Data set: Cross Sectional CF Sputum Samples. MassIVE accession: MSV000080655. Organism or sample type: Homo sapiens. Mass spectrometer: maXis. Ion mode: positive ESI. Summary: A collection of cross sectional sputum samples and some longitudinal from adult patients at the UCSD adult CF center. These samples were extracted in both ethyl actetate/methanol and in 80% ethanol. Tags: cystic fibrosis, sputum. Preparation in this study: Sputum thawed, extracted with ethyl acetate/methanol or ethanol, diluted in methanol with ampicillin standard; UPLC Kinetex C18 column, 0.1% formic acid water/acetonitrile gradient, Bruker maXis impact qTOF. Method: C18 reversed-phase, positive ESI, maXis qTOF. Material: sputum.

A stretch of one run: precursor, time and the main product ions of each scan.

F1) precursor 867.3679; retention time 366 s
67.054:56 132.096:46 132.988:47 136.082:55 153.055:54 208.001:59 279.157:54 301.174:46 320.390:47 388.096:46 397.120:57 438.191:96 451.799:47 453.168:999 453.220:68 453.261:59 453.868:48 454.170:483 455.167:145 455.226:46 605.576:47 709.963:47

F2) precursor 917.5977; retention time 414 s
73.044:112 129.095:108 137.021:102 284.295:132 339.287:943 340.288:201 419.248:105 420.290:102 438.298:572 439.296:128 440.303:129 462.301:190 463.308:165 480.308:999 481.259:108 481.312:453 482.254:218 482.309:108 482.354:579 482.408:150 522.354:166 544.332:274

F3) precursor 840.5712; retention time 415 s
86.096:44 86.109:44 104.108:297 105.111:35 146.987:35 184.077:64 206.973:35 438.284:44 485.261:300 486.267:195 490.091:46 507.337:44 519.227:40 544.337:999 545.338:340 545.406:43 546.345:147 547.353:36 548.188:37 548.347:37 679.372:39 687.208:37

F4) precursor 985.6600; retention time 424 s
86.102:75 104.106:107 119.998:62 124.959:65 129.102:73 173.082:70 421.225:109 426.097:70 451.723:64 482.341:77 485.260:71 504.345:102 522.356:999 523.354:302 524.356:123 532.338:85 544.341:153 555.248:64 756.306:71 776.264:74 835.399:72 896.223:63

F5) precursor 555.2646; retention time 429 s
92.082:55 123.057:58 150.137:62 152.001:67 180.960:78 198.974:999 200.985:54 214.993:72 216.989:95 233.093:63 260.055:63 261.252:59 375.704:54 387.305:58 463.219:912 463.494:55 464.220:270 465.219:57 468.054:68 474.328:54 496.267:67 555.261:344

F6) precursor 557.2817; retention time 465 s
104.090:172 109.106:138 135.004:144 148.048:107 195.002:133 198.974:806 201.129:107 216.975:112 231.076:155 296.980:129 311.314:120 328.309:118 367.317:105 437.735:120 462.292:114 463.944:112 465.234:999 466.239:253 467.235:118 499.314:221 503.307:101 557.275:408

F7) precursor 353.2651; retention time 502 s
86.096:122 96.083:118 98.991:122 104.111:148 109.905:124 121.074:114 124.999:493 126.866:120 131.001:128 135.085:120 138.003:126 142.979:126 164.985:118 180.023:118 184.072:999 187.038:144 223.224:155 251.129:122 264.268:460 264.324:138 265.272:347 351.187:126

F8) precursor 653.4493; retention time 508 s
86.098:60 128.065:61 179.786:53 180.071:45 198.976:53 204.086:49 206.127:50 207.130:54 233.084:58 267.296:61 279.955:48 286.307:62 337.193:55 349.211:999 350.212:222 351.221:104 351.781:47 357.156:58 497.265:71 518.440:50 607.310:50 651.484:49

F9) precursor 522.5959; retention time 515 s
110.918:65 137.135:60 139.109:59 147.016:71 167.976:65 184.070:134 199.101:79 200.943:65 220.066:60 229.152:65 337.101:64 337.163:79 339.291:73 340.306:68 348.361:90 349.369:75 366.369:104 367.373:96 429.328:67 494.842:67 502.361:66 522.592:999

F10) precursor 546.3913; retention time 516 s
104.084:83 107.085:88 117.090:88 119.085:82 135.115:79 142.029:109 155.011:129 162.049:97 178.203:84 220.075:89 234.020:79 241.137:77 281.317:79 290.281:85 350.340:80 374.377:999 374.458:89 375.381:256 392.385:217 393.390:154 485.298:95 546.391:98

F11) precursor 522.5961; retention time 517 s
93.070:92 96.079:76 105.109:112 124.997:115 134.020:72 143.007:93 155.005:95 168.038:110 174.915:87 180.172:75 184.075:152 184.105:76 315.184:78 339.293:81 348.360:104 349.358:86 359.236:73 385.302:75 412.454:79 447.408:95 519.268:79 522.598:999

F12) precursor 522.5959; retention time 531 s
97.099:69 164.149:59 184.076:63 242.838:49 252.877:50 253.944:55 267.946:61 268.301:64 270.313:74 271.322:100 283.274:52 296.151:53 335.032:65 340.310:49 380.777:54 381.332:50 383.197:59 415.049:52 423.127:55 468.240:56 503.574:50 522.596:999

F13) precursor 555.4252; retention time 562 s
110.067:128 135.004:124 151.106:108 167.047:115 194.939:126 195.058:88 195.972:110 216.082:133 223.096:108 226.949:93 254.121:93 258.813:99 300.984:88 307.116:93 336.164:91 369.240:99 441.308:130 479.525:88 493.393:108 496.130:119 547.980:91 555.420:999

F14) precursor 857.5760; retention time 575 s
62.031:152 81.100:155 90.979:184 105.907:161 166.100:169 184.074:999 228.049:166 254.143:199 283.016:149 305.984:213 452.772:164 470.082:158 577.530:193 586.166:155 641.516:169 669.491:155 671.499:298 673.494:152 795.505:164 854.487:178 854.558:155 857.578:695

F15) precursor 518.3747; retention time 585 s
126.104:128 143.074:166 146.986:216 164.939:158 184.918:152 216.925:155 237.092:123 249.069:406 288.778:144 305.126:256 312.149:144 324.004:134 349.202:160 361.192:999 363.214:155 364.215:168 392.278:139 414.143:128 417.258:414 499.416:120 514.473:166 515.316:142

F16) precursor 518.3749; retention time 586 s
132.102:448 156.018:527 166.898:614 179.093:456 183.049:551 204.916:362 223.099:464 253.870:362 268.307:378 270.315:464 291.829:354 300.222:464 305.138:409 306.130:472 323.149:448 335.250:370 337.854:362 359.371:370 361.190:999 402.929:590 417.259:669 481.268:417

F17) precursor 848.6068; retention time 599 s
108.087:115 134.022:110 146.980:108 162.964:147 184.072:435 218.953:110 250.250:367 251.255:204 252.921:103 466.886:103 488.482:288 506.491:999 506.568:115 507.494:259 517.218:105 571.256:105 599.487:105 607.495:114 668.602:119 787.499:131 808.006:172 830.591:119

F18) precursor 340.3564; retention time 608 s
88.081:143 89.078:141 90.081:114 148.091:137 172.071:78 176.068:101 184.889:141 184.983:80 186.101:93 204.151:93 208.758:122 215.087:80 226.114:86 238.091:80 255.127:95 279.114:101 296.135:86 296.161:93 296.298:99 297.148:99 302.168:82 340.355:999

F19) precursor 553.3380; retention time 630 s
107.967:144 142.939:215 155.963:136 175.036:125 217.080:136 239.156:123 255.069:121 255.304:144 270.310:127 283.327:144 304.800:121 313.316:121 365.167:169 441.213:213 442.207:217 489.343:119 492.550:123 497.275:999 498.277:250 534.554:173 550.623:515 551.624:325

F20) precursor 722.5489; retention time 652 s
51.926:86 87.043:88 120.964:154 123.115:81 147.012:81 167.983:108 177.114:86 182.899:81 184.082:89 188.157:81 203.192:81 219.211:82 245.114:99 254.926:93 337.270:86 361.277:99 471.334:85 488.785:111 559.519:145 583.485:144 624.481:85 722.546:999

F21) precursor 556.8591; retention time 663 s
87.977:666 111.043:577 135.001:799 140.911:677 158.015:621 158.967:566 179.072:843 186.134:855 215.072:633 216.922:655 221.120:766 226.251:588 226.952:999 254.051:566 257.156:999 290.947:621 314.807:677 357.046:666 389.135:566 453.758:644 490.276:599 554.584:611

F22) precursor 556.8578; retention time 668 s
114.135:414 124.094:451 147.021:329 176.062:597 190.030:335 213.030:323 216.924:664 218.923:463 226.954:999 233.190:408 254.273:335 255.288:396 266.847:390 286.966:366 304.831:463 317.992:366 334.915:329 362.922:329 423.974:384 495.576:353 522.588:329 554.237:347

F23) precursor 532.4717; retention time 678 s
65.067:431 88.973:417 90.975:388 122.071:460 135.001:791 158.018:402 158.968:575 162.049:611 174.048:474 200.954:446 218.926:410 226.952:539 240.267:431 249.038:446 280.267:402 284.291:690 292.141:395 293.921:402 302.800:388 464.209:381 499.376:446 532.471:999

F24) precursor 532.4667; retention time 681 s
104.015:192 109.100:166 135.003:236 148.009:163 158.964:236 160.035:213 167.059:242 188.899:181 203.144:172 226.954:253 239.088:213 270.968:184 278.281:178 283.035:248 284.292:649 299.061:999 344.968:396 362.985:189 415.035:457 477.225:172 529.401:169 530.379:189

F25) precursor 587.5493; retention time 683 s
90.977:105 133.000:82 133.084:82 135.008:89 162.908:89 164.934:107 189.030:85 190.013:83 208.124:96 220.901:93 228.989:89 242.940:110 244.840:97 256.912:105 279.207:105 286.118:91 308.284:105 365.939:83 459.343:93 494.559:100 585.377:89 587.548:999

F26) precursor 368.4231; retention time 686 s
87.975:147 90.976:124 99.100:140 105.029:108 149.026:110 149.104:133 175.112:87 180.074:103 183.114:121 184.880:99 213.134:151 218.142:99 255.028:92 269.994:103 271.161:80 284.289:87 292.186:133 296.131:147 307.109:108 324.320:96 349.317:110 368.426:999

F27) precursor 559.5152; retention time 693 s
80.950:107 158.965:143 162.049:174 163.986:145 169.034:152 182.891:127 200.954:141 206.896:163 217.071:134 218.920:134 219.921:121 233.026:170 257.051:154 286.862:125 299.018:116 349.228:114 354.886:130 358.964:143 369.144:116 439.088:118 527.098:132 559.517:999

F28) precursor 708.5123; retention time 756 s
147.013:107 184.073:175 260.948:114 278.868:112 281.280:99 471.549:106 483.198:112 495.265:452 496.270:431 497.171:121 545.465:116 551.329:807 552.330:296 553.332:152 607.389:999 608.400:274 609.393:114 663.454:778 664.458:472 664.528:129 665.457:177 677.442:99

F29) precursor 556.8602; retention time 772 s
87.045:221 135.007:209 162.051:233 166.919:173 176.066:188 216.923:999 218.923:170 226.949:660 254.292:381 255.982:206 298.976:197 311.292:185 328.209:200 354.890:194 359.101:185 362.155:179 370.977:170 371.218:166 422.883:176 446.152:164 516.508:445 555.025:166

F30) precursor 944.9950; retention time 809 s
96.923:510 125.035:449 133.029:601 136.073:449 185.126:550 266.114:479 288.913:632 359.164:510 400.216:581 433.217:591 445.266:601 462.202:449 735.588:510 747.536:489 748.661:652 815.683:550 829.040:500 836.710:520 863.119:550 908.548:591 913.420:459 944.997:999
